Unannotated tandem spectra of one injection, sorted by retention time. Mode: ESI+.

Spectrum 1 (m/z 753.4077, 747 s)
major, 20-100% at m/z 685.4357	686.4387	709.3797	710.3812	711.3810	712.3865.
minor, 0-20% at m/z 94.0633	146.1174	158.9622	219.1082	226.9520	317.2242	398.3387	420.8912	447.8977	472.9013	548.0825	554.0163	574.2109	628.8470	686.0079	687.4442	691.8534	696.3788	697.0146	708.7769	709.5634	713.3854.

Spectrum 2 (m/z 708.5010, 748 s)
major, 20-100% at m/z 439.1997	495.2662	496.2705	551.3281	663.4539	664.4520	708.5092.
minor, 0-20% at m/z 158.9651	200.9569	225.8531	226.9507	362.9276	383.1407	440.2054	497.2672	515.8967	552.3312	605.2537	607.3961	608.3885	665.4636	676.8520	685.1887	688.4592	705.1367	705.5862	705.7485	706.5020.

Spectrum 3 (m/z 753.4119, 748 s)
major, 20-100% at m/z 685.4337	686.4377	709.3827	710.3823	711.3782	712.3780.
minor, 0-20% at m/z 94.0632	110.9000	226.9502	243.9394	292.9654	430.9158	479.1848	566.8818	670.4822	685.5281	687.4412	688.4462	693.3571	694.3588	695.3492	702.0467	713.3809	713.4311	750.5242.

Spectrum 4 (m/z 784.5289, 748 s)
major, 20-100% at m/z 122.0968	123.0924	124.0853	226.9545	685.4355	686.4377.
minor, 0-20% at m/z 70.9833	107.0726	115.0101	118.1251	122.0080	126.1293	177.1111	243.9409	340.2554	362.9200	378.9287	430.9108	466.5424	495.2652	498.9014	551.3384	556.6566	663.4468	687.4362	728.8298	781.5160	782.7246.

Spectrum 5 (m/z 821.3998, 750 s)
major, 20-100% at m/z 161.1056	226.9495	685.4318	686.4310.
minor, 0-20% at m/z 156.1340	158.9582	159.0860	160.9797	162.1237	163.1535	208.1034	362.9352	430.9063	431.9164	488.8296	490.3005	498.8953	583.8704	634.8629	638.8512	670.9229	684.8109	687.4328	688.5976	776.8301	819.4667	819.6149	819.7004.

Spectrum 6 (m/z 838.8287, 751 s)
major, 20-100% at m/z 226.9499	430.9089	566.8885	702.8670.
minor, 0-20% at m/z 50.0000	158.9640	161.1212	173.0757	174.1275	175.1234	177.1343	227.9544	295.9461	352.7471	362.9204	411.4168	447.2311	474.8058	490.1024	498.8990	567.8936	632.8939	634.7479	634.8779	672.6773	685.4419	703.8562	770.8378.

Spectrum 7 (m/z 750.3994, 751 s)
major, 20-100% at m/z 685.4337	686.4368	709.3757	710.3820	711.3765.
minor, 0-20% at m/z 226.9497	242.2907	270.9929	299.0152	362.9250	376.3282	421.2040	430.9174	460.1401	464.2137	491.2620	542.9294	592.9603	617.5010	625.5098	634.8834	687.4249	694.3513	709.6697	712.3774	713.3909	746.8427	748.3871.

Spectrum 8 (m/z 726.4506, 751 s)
major, 20-100% at m/z 685.4341	686.4368.
minor, 0-20% at m/z 687.4382.

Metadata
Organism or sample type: Cyanobacteria
Mass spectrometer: maXis
Preparation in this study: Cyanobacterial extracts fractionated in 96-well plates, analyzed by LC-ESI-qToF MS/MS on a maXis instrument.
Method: LC-ESI-qToF MS/MS, maXis
Project: Cyanobacteria
